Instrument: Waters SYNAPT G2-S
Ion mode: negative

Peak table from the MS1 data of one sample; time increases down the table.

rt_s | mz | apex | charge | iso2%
666 | 764.771 | 1.9e2 | - | -
670 | 772.792 | 9.2e2 | - | -
670 | 138.019 | 3.8e2 | - | -
670 | 151.012 | 2.9e2 | - | -
670 | 596.836 | 2.8e2 | - | -
670 | 142.925 | 2.6e2 | - | -
670 | 569.836 | 1.9e2 | - | -
670 | 674.854 | 1.6e2 | - | -
675 | 746.782 | 4.6e2 | - | -
675 | 720.764 | 4.2e2 | - | -
675 | 578.866 | 3.5e2 | - | -
678 | 141.924 | 7.0e2 | - | -
678 | 364.859 | 3.9e2 | - | -
678 | 558.796 | 3.7e2 | - | -
678 | 778.731 | 3.2e2 | - | -
678 | 334.918 | 2.9e2 | - | -
678 | 129.929 | 2.6e2 | - | -
678 | 768.698 | 2.4e2 | - | -
678 | 356.158 | 2.0e2 | - | -
678 | 586.806 | 2.0e2 | - | -
678 | 166.955 | 1.6e2 | - | -
683 | 237.945 | 3.9e2 | - | -
683 | 317.951 | 3.8e2 | - | -
683 | 256.904 | 2.5e2 | - | -
683 | 838.693 | 2.3e2 | - | -
683 | 605.874 | 1.9e2 | - | -
683 | 478.845 | 1.8e2 | - | -
686 | 584.796 | 6.5e2 | - | -
686 | 780.731 | 4.9e2 | - | -
686 | 296.872 | 3.4e2 | - | -
686 | 181.976 | 2.2e2 | - | -
686 | 658.738 | 1.8e2 | - | -
690 | 448.827 | 1.5e2 | - | -
694 | 688.829 | 1.4e3 | - | -
694 | 678.801 | 5.9e2 | - | -
694 | 444.889 | 2.3e2 | - | -
698 | 758.817 | 3.0e2 | - | -
698 | 754.732 | 2.3e2 | - | -
698 | 832.729 | 1.9e2 | - | -
698 | 213.040 | 1.8e2 | - | -
698 | 376.946 | 1.7e2 | - | -
703 | 568.827 | 1.4e3 | - | -
703 | 752.729 | 3.7e2 | - | -
703 | 494.818 | 2.6e2 | - | -
703 | 341.004 | 2.5e2 | - | -
703 | 442.805 | 2.4e2 | - | -
703 | 836.699 | 1.9e2 | - | -
703 | 812.670 | 1.5e2 | - | -
706 | 794.706 | 4.6e2 | - | -
706 | 486.863 | 3.8e2 | - | -
706 | 183.013 | 3.4e2 | - | -
706 | 137.892 | 2.7e2 | - | -
706 | 646.857 | 1.9e2 | - | -
706 | 197.992 | 1.4e2 | - | -
706 | 182.951 | 1.3e2 | - | -
711 | 516.822 | 4.1e2 | - | -
711 | 726.727 | 2.5e2 | - | -
711 | 312.864 | 1.6e2 | - | -
711 | 548.772 | 1.3e2 | - | -
711 | 417.881 | 1.2e2 | - | -
714 | 668.769 | 4.7e2 | - | -
718 | 637.828 | 2.8e2 | - | -
718 | 830.730 | 2.4e2 | - | -
718 | 326.187 | 2.3e2 | - | -
718 | 730.730 | 2.2e2 | - | -
718 | 828.707 | 1.5e2 | - | -
722 | 553.860 | 2.9e2 | - | -
722 | 298.888 | 1.6e2 | - | -
722 | 786.673 | 1.4e2 | - | -
726 | 489.277 | 4.6e2 | - | -
726 | 432.845 | 4.2e2 | - | -
726 | 668.759 | 4.0e2 | - | -
726 | 806.736 | 3.9e2 | - | -
726 | 836.693 | 3.5e2 | - | -
726 | 574.770 | 3.0e2 | - | -
726 | 490.816 | 2.8e2 | - | -
726 | 256.902 | 2.7e2 | - | -
726 | 814.694 | 2.2e2 | - | -
726 | 686.742 | 2.0e2 | - | -
726 | 578.862 | 1.9e2 | - | -
726 | 501.852 | 1.8e2 | - | -
726 | 698.774 | 1.8e2 | - | -
726 | 185.006 | 1.5e2 | - | -
726 | 798.721 | 1.4e2 | - | -
731 | 328.811 | 4.0e2 | - | -
731 | 810.684 | 3.2e2 | - | -
731 | 628.784 | 3.1e2 | - | -
731 | 646.764 | 3.0e2 | - | -
731 | 118.927 | 2.9e2 | - | -
731 | 805.730 | 2.0e2 | - | -
731 | 580.908 | 1.9e2 | - | -
734 | 334.921 | 4.6e2 | - | -
734 | 722.770 | 3.5e2 | - | -
734 | 238.836 | 2.7e2 | - | -
734 | 485.876 | 2.3e2 | - | -
734 | 137.024 | 2.0e2 | - | -
734 | 766.759 | 1.8e2 | - | -
734 | 233.154 | 1.8e2 | - | -
739 | 279.164 | 5.0e2 | - | -
739 | 678.793 | 3.4e2 | - | -
739 | 728.721 | 3.1e2 | - | -
739 | 521.911 | 2.3e2 | - | -
739 | 197.964 | 2.2e2 | - | -
739 | 689.835 | 2.2e2 | - | -
739 | 836.680 | 2.1e2 | - | -
739 | 195.064 | 2.1e2 | - | -
739 | 185.043 | 1.2e2 | - | -
742 | 381.231 | 9.5e2 | 1 | -
742 | 558.802 | 5.2e2 | - | -
742 | 296.875 | 5.0e2 | - | -
742 | 516.814 | 4.5e2 | - | -
742 | 222.841 | 2.1e2 | - | -
742 | 417.898 | 1.9e2 | - | -
746 | 157.012 | 7.5e2 | - | -
746 | 584.806 | 6.9e2 | - | -
746 | 213.015 | 5.1e2 | - | -
746 | 213.038 | 2.3e2 | - | -
746 | 179.055 | 1.6e2 | - | -
746 | 842.692 | 1.5e2 | - | -
750 | 822.711 | 3.4e2 | - | -
750 | 144.046 | 2.4e2 | - | -
750 | 114.990 | 1.9e2 | - | -
750 | 228.903 | 1.6e2 | - | -
750 | 843.754 | 1.6e2 | - | -
750 | 118.928 | 1.6e2 | - | -
750 | 830.665 | 1.5e2 | - | -
754 | 570.832 | 3.0e2 | - | -
754 | 831.746 | 2.9e2 | - | -
754 | 311.201 | 2.9e2 | - | -
754 | 448.834 | 2.3e2 | - | -
759 | 406.853 | 5.6e2 | - | -
759 | 209.079 | 5.4e2 | - | -
759 | 670.766 | 4.0e2 | - | -
759 | 180.923 | 3.3e2 | - | -
759 | 518.816 | 2.0e2 | - | -
762 | 642.762 | 5.7e2 | - | -
762 | 490.813 | 4.3e2 | - | -
762 | 271.063 | 3.2e2 | - | -
762 | 538.879 | 2.9e2 | - | -
762 | 409.311 | 2.8e2 | - | -
762 | 544.821 | 2.5e2 | - | -
762 | 318.951 | 2.0e2 | - | -
767 | 432.854 | 8.4e2 | - | -
767 | 736.749 | 7.8e2 | - | -
767 | 389.161 | 7.0e2 | - | -
767 | 151.012 | 2.9e2 | - | -
767 | 128.035 | 2.5e2 | - | -
767 | 376.948 | 2.5e2 | - | -
767 | 838.732 | 2.1e2 | - | -
770 | 780.735 | 4.8e2 | - | -
770 | 644.761 | 4.2e2 | - | -
770 | 690.823 | 3.4e2 | - | -
770 | 239.066 | 3.2e2 | - | -
770 | 340.864 | 2.3e2 | - | -
770 | 165.980 | 1.6e2 | - | -
774 | 500.841 | 1.1e3 | - | -
774 | 322.892 | 9.4e2 | - | -
774 | 101.942 | 2.6e2 | - | -
774 | 770.705 | 2.5e2 | - | -
774 | 134.061 | 1.8e2 | - | -
778 | 170.944 | 5.8e2 | - | -
778 | 684.748 | 2.9e2 | - | -
778 | 798.711 | 2.8e2 | - | -
778 | 172.991 | 2.5e2 | - | -
778 | 848.729 | 2.4e2 | - | -
778 | 576.772 | 1.8e2 | - | -
782 | 129.976 | 1.1e3 | - | -
782 | 338.867 | 3.6e2 | - | -
787 | 135.895 | 7.3e2 | - | -
787 | 668.768 | 5.6e2 | - | -
787 | 187.097 | 4.7e2 | - | -
787 | 476.838 | 4.2e2 | - | -
787 | 491.358 | 3.1e2 | - | -
790 | 183.012 | 6.4e2 | - | -
790 | 820.712 | 5.8e2 | 1 | -
790 | 654.789 | 5.7e2 | - | -
790 | 447.141 | 5.5e2 | - | -
790 | 586.804 | 3.8e2 | - | -
790 | 341.004 | 2.0e2 | - | -
795 | 652.790 | 1.6e3 | - | -
795 | 279.163 | 1.4e3 | - | -
795 | 293.179 | 1.3e3 | - | -
795 | 584.800 | 9.2e2 | - | -
795 | 626.788 | 8.3e2 | - | -
795 | 280.908 | 8.1e2 | - | -
795 | 778.737 | 7.4e2 | - | -
795 | 432.859 | 7.3e2 | - | -
795 | 104.954 | 6.8e2 | - | -
795 | 197.963 | 6.1e2 | - | -
795 | 254.905 | 5.3e2 | - | -
795 | 553.861 | 5.0e2 | - | -
795 | 712.745 | 5.0e2 | - | -
795 | 342.872 | 4.7e2 | - | -
795 | 125.928 | 4.2e2 | - | -
795 | 128.960 | 4.2e2 | - | -
795 | 333.938 | 3.9e2 | - | -
795 | 324.890 | 3.7e2 | - | -
795 | 560.797 | 3.7e2 | - | -
795 | 350.893 | 3.6e2 | - | -
795 | 323.167 | 3.6e2 | - | -
795 | 738.803 | 3.5e2 | - | -
795 | 836.691 | 3.4e2 | - | -
795 | 531.103 | 3.2e2 | - | -
795 | 809.751 | 3.2e2 | - | -
795 | 843.786 | 3.0e2 | - | -
795 | 417.890 | 2.8e2 | - | -
795 | 726.722 | 2.7e2 | - | -
795 | 653.805 | 2.1e2 | - | -
798 | 774.787 | 1.7e3 | - | -
798 | 526.853 | 1.6e3 | - | -
798 | 830.749 | 1.5e3 | - | -
798 | 736.751 | 1.3e3 | - | -
798 | 762.763 | 1.3e3 | - | -
798 | 706.802 | 1.3e3 | - | -
798 | 622.842 | 1.2e3 | - | -
798 | 321.209 | 1.1e3 | - | -
798 | 694.776 | 1.1e3 | - | -
798 | 554.852 | 1.0e3 | - | -
798 | 764.757 | 9.5e2 | - | -
798 | 196.946 | 9.1e2 | - | -
798 | 610.815 | 9.0e2 | - | -
798 | 638.815 | 9.0e2 | - | -
798 | 846.724 | 8.7e2 | - | -
798 | 470.896 | 8.7e2 | - | -
798 | 832.789 | 8.5e2 | - | -
798 | 848.718 | 8.4e2 | - | -
798 | 570.828 | 7.3e2 | - | -
798 | 710.749 | 7.1e2 | - | -
798 | 696.772 | 6.2e2 | - | -
798 | 628.787 | 5.3e2 | - | -
798 | 502.843 | 4.9e2 | - | -
798 | 418.879 | 4.7e2 | - | -
798 | 460.863 | 4.5e2 | - | -
798 | 794.715 | 4.2e2 | - | -
798 | 801.768 | 4.0e2 | - | -
798 | 224.999 | 3.2e2 | - | -
798 | 805.621 | 2.9e2 | - | -
798 | 351.221 | 2.9e2 | - | -
798 | 337.207 | 2.6e2 | - | -
798 | 408.852 | 2.3e2 | - | -
802 | 425.256 | 6.0e2 | - | -
802 | 748.832 | 5.7e2 | - | -
802 | 326.187 | 3.0e2 | - | -
807 | 146.923 | 7.3e2 | - | -
807 | 114.989 | 2.7e2 | - | -
810 | 268.867 | 1.3e3 | - | -
810 | 200.880 | 1.2e3 | - | -
810 | 134.865 | 9.9e2 | - | -
810 | 114.934 | 9.6e2 | - | -
810 | 339.912 | 6.2e2 | - | -
810 | 440.888 | 4.1e2 | - | -
810 | 136.863 | 2.3e2 | - | -
815 | 219.845 | 1.8e3 | - | -
815 | 224.061 | 1.6e3 | - | -
815 | 279.613 | 1.3e3 | - | -
815 | 168.989 | 1.3e3 | - | -
815 | 238.077 | 9.6e2 | - | -
815 | 149.995 | 8.1e2 | - | -
815 | 221.842 | 7.6e2 | - | -
815 | 184.876 | 7.5e2 | - | -
815 | 132.868 | 7.4e2 | - | -
815 | 245.067 | 4.6e2 | - | -
815 | 258.915 | 3.7e2 | - | -
815 | 281.853 | 2.4e2 | - | -
815 | 201.880 | 2.2e2 | - | -
818 | 246.074 | 9.8e2 | - | -
818 | 102.949 | 9.3e2 | - | -
818 | 173.871 | 9.3e2 | - | -
818 | 261.849 | 8.0e2 | - | -
818 | 240.910 | 7.2e2 | - | -
818 | 206.973 | 5.8e2 | - | -
818 | 187.881 | 4.4e2 | - | -
818 | 408.818 | 3.8e2 | - | -
818 | 316.871 | 3.5e2 | - | -
818 | 162.933 | 3.2e2 | - | -
818 | 231.870 | 3.2e2 | - | -
818 | 234.865 | 2.3e2 | - | -
818 | 192.910 | 1.8e2 | - | -
823 | 135.902 | 9.0e2 | - | -
823 | 218.868 | 5.3e2 | - | -
823 | 550.798 | 3.7e2 | - | -
823 | 311.833 | 3.6e2 | - | -
823 | 384.825 | 3.3e2 | - | -
823 | 250.840 | 3.1e2 | - | -
823 | 634.756 | 2.0e2 | - | -
823 | 446.767 | 1.8e2 | - | -
827 | 190.928 | 1.5e3 | - | -
827 | 307.856 | 1.2e3 | - | -
827 | 291.883 | 1.1e3 | - | -
827 | 143.935 | 9.4e2 | - | -
827 | 294.829 | 9.1e2 | 1 | -
827 | 263.864 | 8.7e2 | - | -
827 | 427.857 | 8.1e2 | - | -
827 | 482.811 | 7.4e2 | - | -
827 | 196.914 | 6.3e2 | - | -
827 | 117.936 | 6.0e2 | - | -
827 | 225.897 | 5.5e2 | - | -
827 | 495.738 | 4.9e2 | - | -
827 | 137.900 | 4.4e2 | - | -
827 | 215.868 | 4.0e2 | - | -
827 | 279.854 | 3.9e2 | - | -
827 | 308.863 | 3.8e2 | - | -
827 | 496.780 | 3.7e2 | - | -
827 | 437.846 | 3.5e2 | - | -
827 | 247.892 | 3.5e2 | - | -
827 | 379.819 | 3.3e2 | - | -
827 | 330.843 | 2.9e2 | - | -
827 | 339.825 | 2.8e2 | - | -
827 | 728.701 | 2.2e2 | - | -
827 | 267.898 | 2.1e2 | - | -
827 | 174.878 | 1.7e2 | - | -
830 | 240.905 | 1.3e3 | 1 | -
830 | 146.938 | 1.3e3 | - | -
830 | 167.918 | 1.2e3 | - | -
830 | 488.827 | 1.1e3 | - | -
830 | 163.941 | 1.0e3 | - | -
830 | 278.853 | 9.0e2 | - | -
830 | 161.925 | 8.4e2 | - | -
830 | 323.854 | 7.6e2 | - | -
830 | 395.779 | 7.1e2 | - | -
830 | 418.845 | 6.1e2 | - | -
830 | 217.861 | 5.9e2 | - | -
830 | 394.891 | 5.4e2 | - | -
830 | 605.752 | 5.1e2 | - | -
830 | 433.872 | 5.0e2 | - | -
830 | 463.766 | 4.9e2 | - | -
830 | 537.766 | 4.7e2 | - | -
830 | 618.785 | 4.5e2 | - | -
830 | 191.936 | 4.4e2 | - | -
830 | 342.823 | 3.8e2 | - | -
830 | 410.784 | 3.3e2 | - | -
830 | 312.839 | 3.2e2 | - | -
830 | 190.873 | 3.2e2 | - | -
830 | 222.845 | 3.1e2 | - | -
830 | 591.720 | 2.7e2 | - | -
830 | 506.770 | 2.7e2 | - | -
830 | 559.790 | 2.4e2 | - | -
830 | 199.941 | 2.2e2 | - | -
830 | 663.683 | 1.8e2 | - | -
830 | 341.827 | 1.7e2 | - | -
830 | 340.863 | 1.6e2 | - | -
830 | 221.876 | 1.5e2 | - | -
835 | 350.857 | 1.1e3 | - | -
835 | 149.907 | 1.1e3 | - | -
835 | 492.803 | 1.1e3 | - | -
835 | 371.900 | 1.0e3 | - | -
835 | 443.829 | 6.0e2 | - | -
835 | 346.840 | 5.5e2 | - | -
835 | 595.697 | 5.4e2 | - | -
835 | 359.870 | 4.9e2 | - | -
835 | 556.814 | 4.1e2 | - | -
835 | 531.754 | 4.0e2 | - | -
835 | 436.813 | 3.8e2 | - | -
835 | 273.889 | 3.7e2 | - | -
835 | 452.810 | 3.0e2 | - | -
835 | 197.910 | 2.5e2 | - | -
838 | 237.907 | 7.8e2 | - | -
838 | 392.778 | 6.8e2 | - | -
838 | 439.887 | 6.8e2 | - | -
838 | 307.889 | 6.4e2 | - | -
838 | 428.793 | 6.0e2 | 1 | -
838 | 459.829 | 4.6e2 | - | -
838 | 605.758 | 4.5e2 | - | -
838 | 576.754 | 4.0e2 | - | -
838 | 456.788 | 3.4e2 | - | -
838 | 491.803 | 2.9e2 | - | -
838 | 502.792 | 2.7e2 | - | -
838 | 495.846 | 2.5e2 | - | -
838 | 375.842 | 2.5e2 | - | -
838 | 178.948 | 2.4e2 | - | -
838 | 490.808 | 2.4e2 | - | -
838 | 438.785 | 2.4e2 | - | -
838 | 473.760 | 2.3e2 | - | -
838 | 226.877 | 1.6e2 | - | -
838 | 564.771 | 1.5e2 | - | -
843 | 624.799 | 4.6e2 | - | -
843 | 354.835 | 4.5e2 | - | -
843 | 335.890 | 4.0e2 | - | -
843 | 582.772 | 3.4e2 | - | -
843 | 152.923 | 3.0e2 | - | -
843 | 560.791 | 2.8e2 | - | -
843 | 511.849 | 2.5e2 | - | -
843 | 498.782 | 2.4e2 | - | -
843 | 511.814 | 1.5e2 | - | -
846 | 279.859 | 4.6e2 | - | -
846 | 425.820 | 3.4e2 | - | -
846 | 205.933 | 2.5e2 | - | -
846 | 303.845 | 2.0e2 | - | -
851 | 244.887 | 2.9e2 | - | -
851 | 254.916 | 2.9e2 | - | -
855 | 507.804 | 3.8e2 | - | -
855 | 149.928 | 3.1e2 | - | -
855 | 303.913 | 2.5e2 | - | -
858 | 309.868 | 2.0e2 | - | -
858 | 118.967 | 1.4e2 | - | -
863 | 414.788 | 1.9e2 | - | -
863 | 260.916 | 1.2e2 | - | -
871 | 212.002 | 4.8e2 | - | -
871 | 291.864 | 2.0e2 | - | -
871 | 489.832 | 1.6e2 | - | -
874 | 331.865 | 1.7e2 | - | -
879 | 395.864 | 1.4e2 | - | -
882 | 342.874 | 1.2e2 | - | -
